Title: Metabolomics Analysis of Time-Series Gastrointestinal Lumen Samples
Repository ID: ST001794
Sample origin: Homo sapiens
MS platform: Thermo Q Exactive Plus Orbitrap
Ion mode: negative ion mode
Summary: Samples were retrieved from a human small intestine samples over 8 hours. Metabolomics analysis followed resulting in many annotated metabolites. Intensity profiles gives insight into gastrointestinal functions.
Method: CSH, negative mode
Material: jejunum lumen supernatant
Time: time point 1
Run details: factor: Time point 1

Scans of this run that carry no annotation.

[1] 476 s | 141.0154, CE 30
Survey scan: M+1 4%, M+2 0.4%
strong (>30%): 97.710 110.463 129.581 138.036

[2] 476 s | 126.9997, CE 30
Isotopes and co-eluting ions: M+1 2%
strong (>30%): 72.922 75.735 87.187 88.654 95.149 95.434

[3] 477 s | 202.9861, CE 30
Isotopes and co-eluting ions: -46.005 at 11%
strong (>30%): 160.975 174.991
medium (5-30%): 132.981 202.986
weak (<5%): 160.893

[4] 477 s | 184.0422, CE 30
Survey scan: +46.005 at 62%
strong (>30%): 184.042
medium (5-30%): 94.979 166.032
weak (<5%): 76.969 137.898 182.027

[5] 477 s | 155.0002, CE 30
strong (>30%): 72.991
medium (5-30%): 148.146

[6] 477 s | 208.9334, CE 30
strong (>30%): 127.000
medium (5-30%): 78.901 141.015 161.893 203.195

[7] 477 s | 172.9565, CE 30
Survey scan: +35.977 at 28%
strong (>30%): 154.946
medium (5-30%): 172.956

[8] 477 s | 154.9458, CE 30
strong (>30%): 154.946
medium (5-30%): 72.992
weak (<5%): 70.120 96.609

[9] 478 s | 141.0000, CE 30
strong (>30%): 73.106 83.953 89.048 94.902 100.032 103.047 110.968 117.090 121.111 123.868 123.899 124.839 126.135 139.158

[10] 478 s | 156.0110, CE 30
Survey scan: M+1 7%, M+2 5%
strong (>30%): 92.049 156.011
weak (<5%): 78.972 79.980

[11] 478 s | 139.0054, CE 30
strong (>30%): 96.959 139.006
medium (5-30%): 70.041 70.290 82.540

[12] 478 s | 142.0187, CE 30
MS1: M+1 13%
strong (>30%): 105.629 107.828 135.758

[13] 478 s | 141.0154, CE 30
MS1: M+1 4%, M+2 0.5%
strong (>30%): 71.373 73.005 86.701 86.776 94.813 101.411

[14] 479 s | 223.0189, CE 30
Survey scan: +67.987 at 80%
strong (>30%): 141.015
weak (<5%): 141.052 159.205 183.228

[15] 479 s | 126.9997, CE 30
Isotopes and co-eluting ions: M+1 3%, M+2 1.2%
strong (>30%): 74.787 80.981 81.957 106.778 111.268

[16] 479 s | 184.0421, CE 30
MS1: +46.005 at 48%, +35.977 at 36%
strong (>30%): 184.042
medium (5-30%): 166.031
weak (<5%): 76.968 80.085 94.978 123.118 135.120 146.994 166.084 182.026

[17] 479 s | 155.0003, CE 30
strong (>30%): 72.992
medium (5-30%): 73.028 82.863 93.172 118.360

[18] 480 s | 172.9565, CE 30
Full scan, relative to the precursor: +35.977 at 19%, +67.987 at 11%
strong (>30%): 154.946
medium (5-30%): 172.956

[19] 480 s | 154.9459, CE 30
strong (>30%): 154.946
medium (5-30%): 72.992
weak (<5%): 99.947 112.070

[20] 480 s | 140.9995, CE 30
strong (>30%): 80.669 90.993 100.700 112.791 126.480 127.439

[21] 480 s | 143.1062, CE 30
strong (>30%): 72.831 72.836 81.890 95.767 143.106

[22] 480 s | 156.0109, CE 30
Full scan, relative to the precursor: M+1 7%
strong (>30%): 92.049 156.011
weak (<5%): 78.972 79.979

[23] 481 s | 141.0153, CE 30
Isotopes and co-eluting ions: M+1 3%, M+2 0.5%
strong (>30%): 87.369 102.224

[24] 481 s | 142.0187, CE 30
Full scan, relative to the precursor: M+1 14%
strong (>30%): 76.884 78.950 115.027

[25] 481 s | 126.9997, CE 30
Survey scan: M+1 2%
strong (>30%): 81.052 105.425 106.419

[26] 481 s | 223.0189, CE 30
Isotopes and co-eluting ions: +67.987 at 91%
strong (>30%): 141.015
weak (<5%): 99.005 141.051

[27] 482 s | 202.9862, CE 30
strong (>30%): 160.975 174.991 202.986
medium (5-30%): 132.980

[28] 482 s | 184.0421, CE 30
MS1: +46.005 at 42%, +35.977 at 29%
strong (>30%): 184.042
medium (5-30%): 166.032
weak (<5%): 76.969 94.979 150.853 156.944

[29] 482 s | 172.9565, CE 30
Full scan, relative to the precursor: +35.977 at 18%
strong (>30%): 154.946
medium (5-30%): 172.956
weak (<5%): 76.968

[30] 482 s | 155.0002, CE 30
strong (>30%): 72.992
medium (5-30%): 71.824 94.979

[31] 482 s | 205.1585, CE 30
strong (>30%): 205.158
weak (<5%): 168.155 169.337

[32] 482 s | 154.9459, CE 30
strong (>30%): 154.946
medium (5-30%): 72.992
weak (<5%): 132.016

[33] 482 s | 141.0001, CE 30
strong (>30%): 74.303 79.640 101.871

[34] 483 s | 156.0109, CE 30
strong (>30%): 92.049 156.011
weak (<5%): 78.972 79.979

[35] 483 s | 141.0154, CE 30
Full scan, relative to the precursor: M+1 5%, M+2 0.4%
strong (>30%): 70.807 78.974 79.504 82.922 107.357

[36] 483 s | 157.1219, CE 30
strong (>30%): 113.925 157.122
medium (5-30%): 75.007 93.052 98.937
weak (<5%): 89.023 92.049 97.065 113.096

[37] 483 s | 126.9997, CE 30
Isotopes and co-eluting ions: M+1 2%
strong (>30%): 80.351 90.564 109.200

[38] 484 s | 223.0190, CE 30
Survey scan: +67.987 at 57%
strong (>30%): 141.015
weak (<5%): 99.004 141.053 163.823 203.193

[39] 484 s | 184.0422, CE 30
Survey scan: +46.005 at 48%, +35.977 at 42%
strong (>30%): 184.042
medium (5-30%): 166.032
weak (<5%): 76.968 94.979 182.027

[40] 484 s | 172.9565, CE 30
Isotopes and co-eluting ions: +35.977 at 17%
strong (>30%): 154.946
medium (5-30%): 172.956

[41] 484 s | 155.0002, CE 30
strong (>30%): 72.991
medium (5-30%): 73.028 112.944 124.832 149.098

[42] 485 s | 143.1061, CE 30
strong (>30%): 143.106
medium (5-30%): 71.251 79.315

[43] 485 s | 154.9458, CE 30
strong (>30%): 154.946
medium (5-30%): 72.991
weak (<5%): 92.049 112.117

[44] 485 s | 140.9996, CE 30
strong (>30%): 100.539 105.664 118.279 125.456

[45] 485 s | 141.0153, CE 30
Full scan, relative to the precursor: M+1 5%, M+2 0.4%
strong (>30%): 76.081 81.924 85.987 89.117 94.079 95.101 97.864 99.105 103.916 106.891 109.033 117.107 128.835 134.851

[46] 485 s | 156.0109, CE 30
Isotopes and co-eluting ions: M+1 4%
strong (>30%): 92.049 156.011
weak (<5%): 78.972 79.980

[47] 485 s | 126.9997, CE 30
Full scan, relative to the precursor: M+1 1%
strong (>30%): 82.347

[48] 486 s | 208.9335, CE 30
strong (>30%): 127.000
medium (5-30%): 141.016 154.946 172.956
weak (<5%): 90.887

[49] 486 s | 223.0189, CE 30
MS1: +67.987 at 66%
strong (>30%): 141.015
weak (<5%): 203.188

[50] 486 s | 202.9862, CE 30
strong (>30%): 160.975 174.991 202.986
weak (<5%): 118.915 121.028

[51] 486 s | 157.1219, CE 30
strong (>30%): 113.925 157.122
medium (5-30%): 75.007 89.023 93.052 98.938
weak (<5%): 77.956 113.095 148.834

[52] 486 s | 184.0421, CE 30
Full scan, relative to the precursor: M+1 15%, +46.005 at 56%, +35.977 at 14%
strong (>30%): 184.042
medium (5-30%): 76.968 166.032
weak (<5%): 94.979 148.021 182.026

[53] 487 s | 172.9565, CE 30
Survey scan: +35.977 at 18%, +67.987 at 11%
strong (>30%): 154.946
medium (5-30%): 172.956

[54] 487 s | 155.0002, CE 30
strong (>30%): 72.992
medium (5-30%): 76.573 85.375 86.076 92.176 93.789 124.821

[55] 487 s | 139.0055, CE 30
strong (>30%): 96.959 139.006
weak (<5%): 103.537 104.927

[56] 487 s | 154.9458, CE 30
strong (>30%): 154.946
medium (5-30%): 72.992
weak (<5%): 73.028 92.048

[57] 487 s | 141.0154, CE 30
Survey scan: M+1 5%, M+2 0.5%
strong (>30%): 77.903 105.292 124.000

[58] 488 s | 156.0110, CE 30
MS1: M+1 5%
strong (>30%): 92.049 156.011
weak (<5%): 78.972 79.979

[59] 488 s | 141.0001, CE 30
strong (>30%): 115.833

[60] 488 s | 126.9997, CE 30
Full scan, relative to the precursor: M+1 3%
strong (>30%): 111.660

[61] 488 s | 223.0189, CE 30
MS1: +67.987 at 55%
strong (>30%): 141.015
medium (5-30%): 99.005
weak (<5%): 116.970

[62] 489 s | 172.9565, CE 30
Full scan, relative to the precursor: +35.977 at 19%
strong (>30%): 154.946
medium (5-30%): 172.957

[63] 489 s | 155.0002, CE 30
strong (>30%): 72.991
medium (5-30%): 77.594 79.132 92.990 112.739 138.307 142.514

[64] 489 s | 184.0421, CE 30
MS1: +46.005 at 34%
strong (>30%): 184.042
medium (5-30%): 76.968 166.031
weak (<5%): 94.979 182.027

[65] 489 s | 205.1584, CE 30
strong (>30%): 205.158
weak (<5%): 162.893 203.203

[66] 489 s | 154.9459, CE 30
strong (>30%): 154.946
medium (5-30%): 72.991
weak (<5%): 84.964

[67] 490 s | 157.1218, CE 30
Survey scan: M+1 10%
strong (>30%): 113.925 157.122
medium (5-30%): 75.007 89.023 93.052 98.938
weak (<5%): 96.974 114.932

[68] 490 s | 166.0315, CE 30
strong (>30%): 73.646 97.170 116.673

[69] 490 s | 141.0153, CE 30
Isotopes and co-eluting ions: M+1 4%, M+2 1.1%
strong (>30%): 74.905 75.003 75.989 76.906 83.986 91.070 94.898 97.060 104.850 110.122 126.119 127.116 138.829

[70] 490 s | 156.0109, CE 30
strong (>30%): 92.049 156.011
weak (<5%): 78.972 79.979

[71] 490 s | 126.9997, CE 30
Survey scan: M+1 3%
strong (>30%): 73.960

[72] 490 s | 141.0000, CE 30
strong (>30%): 72.878 75.929 88.069 97.035 103.880 106.974 107.929 109.091 120.927 121.995 132.070 137.871

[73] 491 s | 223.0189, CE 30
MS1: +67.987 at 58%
strong (>30%): 141.015
weak (<5%): 99.005

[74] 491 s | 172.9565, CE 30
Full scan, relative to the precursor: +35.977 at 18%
strong (>30%): 154.946
medium (5-30%): 172.956
weak (<5%): 76.968

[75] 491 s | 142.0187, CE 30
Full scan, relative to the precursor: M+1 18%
strong (>30%): 95.134 96.372 102.525

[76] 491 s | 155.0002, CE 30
strong (>30%): 72.992
medium (5-30%): 73.028 142.076

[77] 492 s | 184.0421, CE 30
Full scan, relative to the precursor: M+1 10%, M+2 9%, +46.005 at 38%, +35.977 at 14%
strong (>30%): 184.042
medium (5-30%): 76.968 166.031
weak (<5%): 94.979 116.155 182.026

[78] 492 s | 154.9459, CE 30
strong (>30%): 154.946
medium (5-30%): 72.991
weak (<5%): 73.028

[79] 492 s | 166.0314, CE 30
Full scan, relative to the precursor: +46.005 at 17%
strong (>30%): 77.884 95.883 119.078 147.121

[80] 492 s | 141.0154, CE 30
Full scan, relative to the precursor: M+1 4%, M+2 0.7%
strong (>30%): 86.338 103.149 113.802

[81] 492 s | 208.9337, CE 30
strong (>30%): 127.000
medium (5-30%): 76.968 141.015 172.956
weak (<5%): 84.063 166.983

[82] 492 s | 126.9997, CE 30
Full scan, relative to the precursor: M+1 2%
strong (>30%): 126.904

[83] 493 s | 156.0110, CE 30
strong (>30%): 92.049 156.011
weak (<5%): 78.972 79.979

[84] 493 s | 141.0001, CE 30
strong (>30%): 82.193 82.231 102.272

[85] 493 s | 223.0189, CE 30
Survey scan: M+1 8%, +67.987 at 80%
strong (>30%): 141.015
weak (<5%): 99.005 116.972 141.051

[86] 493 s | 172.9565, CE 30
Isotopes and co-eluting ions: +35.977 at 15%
strong (>30%): 154.946
medium (5-30%): 172.956

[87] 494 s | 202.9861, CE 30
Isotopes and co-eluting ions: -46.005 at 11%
strong (>30%): 160.975 174.991 202.986
weak (<5%): 121.028 132.980

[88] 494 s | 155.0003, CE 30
strong (>30%): 72.992
medium (5-30%): 80.984 85.083

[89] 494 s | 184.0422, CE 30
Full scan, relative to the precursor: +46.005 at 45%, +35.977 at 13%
strong (>30%): 184.042
medium (5-30%): 76.968 166.032
weak (<5%): 94.979 160.799 182.026

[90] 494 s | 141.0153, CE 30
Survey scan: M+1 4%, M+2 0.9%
strong (>30%): 101.827

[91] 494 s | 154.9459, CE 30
strong (>30%): 154.946
medium (5-30%): 72.991
weak (<5%): 73.028 79.552 107.834 117.352 146.259
